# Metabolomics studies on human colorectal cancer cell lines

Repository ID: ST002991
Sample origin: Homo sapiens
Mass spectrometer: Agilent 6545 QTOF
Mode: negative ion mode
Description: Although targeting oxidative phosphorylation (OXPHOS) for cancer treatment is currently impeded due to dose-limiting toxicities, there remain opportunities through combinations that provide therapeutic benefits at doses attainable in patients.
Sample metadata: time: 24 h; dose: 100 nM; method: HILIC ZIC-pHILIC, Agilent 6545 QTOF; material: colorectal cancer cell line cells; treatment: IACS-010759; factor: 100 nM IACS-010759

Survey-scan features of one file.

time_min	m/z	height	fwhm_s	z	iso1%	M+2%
12.93	113.074	5.8e3	34	-	-	-
12.93	293.115	3.4e3	27	-	-	-
12.93	494.994	3.2e3	4	-	-	-
12.93	374.138	2.5e3	14	-	-	-
12.94	233.020	7.6e3	70	-	-	-
12.94	322.030	7.5e3	3	-	-	-
12.94	233.039	4.1e3	43	-	-	-
12.94	100.041	2.6e3	24	-	-	-
12.95	374.115	4.6e3	19	1	26	-
12.96	377.047	4.3e3	24	1	21	-
12.97	173.072	3.0e3	19	-	-	-
12.98	155.045	2.2e3	24	-	-	-
13.00	225.065	8.6e3	26	-	-	-
13.00	204.086	7.2e3	26	-	-	-
13.00	204.103	3.8e3	26	-	-	-
13.00	331.026	2.6e3	18	-	-	-
13.01	265.057	2.9e3	25	-	-	-
13.01	241.038	2.6e3	19	-	-	-
13.02	429.154	3.4e3	16	-	-	-
13.03	225.083	5.3e3	24	-	-	-
13.07	128.080	2.8e3	20	-	-	-
13.09	435.105	4.9e3	16	-	-	-
13.12	373.082	2.5e3	12	-	-	-
13.13	352.098	6.9e3	7	-	-	-
13.14	113.036	7.1e3	18	-	-	-
13.14	366.020	4.7e3	28	-	-	-
13.14	187.097	3.6e3	20	-	-	-
13.14	344.064	2.2e3	25	-	-	-
13.15	147.029	2.8e3	63	-	-	-
13.15	331.023	2.5e3	9	-	-	-
13.16	494.993	3.1e3	4	-	-	-
13.20	418.099	4.4e3	39	-	-	-
13.22	144.061	2.2e3	66	-	-	-
13.24	252.034	3.5e3	74	-	-	-
13.24	373.083	3.1e3	105	-	-	-
13.24	313.952	2.7e3	32	-	-	-
13.24	108.020	2.7e3	26	-	-	-
13.24	231.106	2.6e3	22	-	-	-
13.25	231.087	5.5e3	20	-	-	-
13.25	544.992	2.4e3	6	-	-	-
13.28	365.998	9.1e3	28	-	-	-
13.28	784.150	4.0e3	18	-	-	-
13.28	193.036	3.1e3	15	-	-	-
13.29	152.030	2.8e3	20	-	-	-
13.30	283.078	2.5e3	22	-	-	-
13.30	344.040	2.3e3	74	-	-	-
13.32	170.997	7.3e3	110	-	-	-
13.32	188.052	2.7e3	76	-	-	-
13.33	96.990	2.8e3	14	-	-	-
13.33	219.098	2.2e3	32	-	-	-
13.38	132.923	4.8e3	147	-	-	-
13.38	336.898	3.5e3	94	-	-	-
13.39	326.031	4.0e3	89	-	-	-
13.39	416.112	3.8e3	24	-	-	-
13.39	444.996	3.2e3	18	-	-	-
13.39	295.003	2.2e3	30	-	-	-
13.40	100.934	2.8e3	46	-	-	-
13.40	204.930	2.2e3	39	-	-	-
13.41	297.153	2.3e3	88	-	-	-
13.42	372.098	2.3e3	78	-	-	-
13.45	188.956	3.0e3	62	-	-	-
13.47	179.035	8.1e3	25	-	-	-
13.47	179.051	4.3e3	26	-	-	-
13.47	380.976	3.9e3	233	-	-	-
13.47	122.982	3.6e3	99	-	-	-
13.47	132.938	2.8e3	85	-	-	-
13.49	228.932	3.8e3	71	-	-	-
13.49	127.948	2.4e3	26	-	-	-
13.51	198.971	3.2e3	250	-	-	-
13.53	145.050	2.2e3	36	-	-	-
13.54	99.045	3.6e3	41	-	-	-
13.54	189.034	3.3e3	30	-	-	-
13.55	143.049	3.2e3	37	-	-	-
13.55	174.971	2.7e3	14	-	-	-
13.55	238.130	2.7e3	7	-	-	-
13.56	180.035	3.1e3	20	-	-	-
13.57	281.002	4.1e3	86	-	-	-
13.57	494.994	3.2e3	4	-	-	-
13.57	135.045	2.9e3	18	-	-	-
13.59	143.035	6.4e3	37	-	-	-
13.59	313.952	3.7e3	19	-	-	-
13.62	206.066	3.1e3	24	-	-	-
13.62	292.891	3.1e3	51	-	-	-
13.63	188.939	7.0e3	78	-	-	-
13.63	231.005	4.5e3	148	-	-	-
13.63	146.082	2.5e3	19	-	-	-
13.64	233.924	2.3e3	53	-	-	-
13.66	204.088	5.6e3	18	-	-	-
13.66	243.063	2.6e3	23	-	-	-
13.67	228.950	2.3e3	62	-	-	-
13.68	235.972	3.2e3	99	-	-	-
13.68	280.922	2.2e3	32	-	-	-
13.69	325.205	3.0e3	77	-	-	-
13.69	204.105	2.3e3	10	-	-	-
13.71	208.934	2.4e3	60	-	-	-
13.71	250.976	2.2e3	27	-	-	-
13.72	353.079	4.2e3	90	-	-	-
13.72	310.900	3.0e3	49	-	-	-
13.74	173.082	3.1e3	18	-	-	-
13.76	120.053	6.3e3	28	-	-	-
13.76	204.930	2.2e3	58	-	-	-
13.78	166.054	8.0e3	219	-	-	-
13.80	313.952	3.9e3	34	-	-	-
13.81	294.904	2.7e3	60	-	-	-
13.82	235.953	6.1e3	115	-	-	-
13.82	380.862	2.2e3	66	-	-	-
13.83	313.931	7.5e3	64	-	-	-
13.83	353.100	2.2e3	7	-	-	-
13.85	326.033	2.9e3	5	-	-	-
13.86	560.900	9.6e3	12	-	-	-
13.86	544.992	2.7e3	3	-	-	-
13.87	156.949	2.5e3	7	-	-	-
13.87	139.014	2.3e3	11	-	-	-
13.89	122.968	7.1e3	164	-	-	-
13.89	204.913	4.3e3	78	-	-	-
13.90	188.955	3.3e3	62	-	-	-
13.90	174.971	2.8e3	19	-	-	-
13.91	159.081	4.7e3	24	-	-	-
13.91	194.906	2.4e3	35	-	-	-
13.92	244.906	2.8e3	60	-	-	-
13.92	325.203	2.4e3	14	-	-	-
13.92	310.876	2.3e3	56	-	-	-
13.93	394.998	4.6e3	68	-	-	-
13.94	255.233	3.5e3	63	-	-	-
13.94	198.971	2.9e3	6	-	-	-
13.95	96.990	3.1e3	5	-	-	-
13.97	277.093	3.2e3	16	-	-	-
13.97	494.993	3.0e3	6	-	-	-
13.98	159.066	1.0e4	24	1	12	-
13.98	326.051	2.2e3	14	-	-	-
14.02	149.045	6.8e3	19	-	-	-
14.02	149.060	4.1e3	18	-	-	-
14.04	255.132	5.5e3	16	-	-	-
14.04	290.057	2.4e3	23	-	-	-
14.04	438.965	2.2e3	39	-	-	-
14.06	290.036	4.7e3	22	1	27	-
14.06	105.020	2.9e3	20	-	-	-
14.07	122.982	3.7e3	59	-	-	-
14.07	331.001	3.2e3	80	-	-	-
14.08	255.152	2.6e3	16	-	-	-
14.09	560.899	1.0e4	23	-	-	-
14.10	156.065	3.4e3	17	-	-	-
14.10	320.895	2.9e3	98	-	-	-
14.10	113.024	2.3e3	18	-	-	-
14.11	418.099	3.9e3	21	-	-	-
14.11	435.105	2.6e3	10	1	32	-
14.11	139.014	2.3e3	42	-	-	-
14.12	416.112	3.3e3	31	-	-	-
14.16	222.044	5.3e3	24	-	-	-
14.17	138.942	3.5e3	73	-	-	-
14.18	352.098	5.5e3	15	1	26	-
14.18	562.900	4.7e3	9	-	-	-
14.18	253.116	3.3e3	7	-	-	-
14.20	212.023	9.9e3	20	-	-	-
14.25	544.992	3.1e3	7	-	-	-
14.26	212.041	5.3e3	22	-	-	-
14.27	211.061	5.5e3	22	-	-	-
14.27	444.996	3.4e3	9	-	-	-
14.27	116.929	2.3e3	55	-	-	-
14.28	167.071	6.3e3	21	-	-	-
14.28	177.040	4.6e3	20	-	-	-
14.28	603.988	2.3e3	3	-	-	-
14.30	211.079	2.8e3	22	-	-	-
14.30	175.075	2.4e3	16	-	-	-
14.30	174.971	2.3e3	9	-	-	-
14.31	167.087	3.6e3	22	-	-	-
14.33	267.050	2.6e3	17	-	-	-
14.33	252.104	2.3e3	22	-	-	-
14.34	325.984	2.3e3	20	-	-	-
14.35	251.120	7.6e3	22	-	-	-
14.35	189.033	3.6e3	65	-	-	-
14.36	175.062	3.8e3	14	-	-	-
14.37	205.099	4.8e3	9	-	-	-
14.37	199.033	2.6e3	25	-	-	-
14.38	205.083	1.1e4	22	-	-	-
14.38	223.170	3.2e3	43	-	-	-
14.38	267.071	2.2e3	14	-	-	-
14.38	223.189	2.2e3	26	-	-	-
14.39	154.048	4.6e3	24	-	-	-
14.39	288.020	4.5e3	19	-	-	-
14.39	220.021	2.3e3	24	-	-	-
14.40	288.048	3.2e3	5	-	-	-
14.40	247.459	2.7e3	4	-	-	-
14.42	260.013	2.4e3	22	-	-	-
14.42	173.045	2.2e3	19	-	-	-
14.43	173.082	3.0e3	20	-	-	-
14.45	238.128	2.8e3	60	-	-	-
14.46	181.006	2.6e3	214	-	-	-
14.47	162.041	4.9e3	19	-	-	-
14.47	394.997	4.6e3	8	-	-	-
14.47	444.997	3.0e3	3	-	-	-
14.49	560.899	9.2e3	7	-	-	-
14.52	162.057	2.9e3	19	-	-	-
14.53	290.088	2.8e3	24	1	33	-
14.53	112.022	2.2e3	8	-	-	-
14.54	494.996	2.6e3	4	-	-	-
14.57	418.098	3.8e3	7	-	-	-
14.59	194.992	2.5e3	6	-	-	-
14.60	281.003	3.7e3	47	-	-	-
14.60	378.097	3.0e3	19	-	-	-
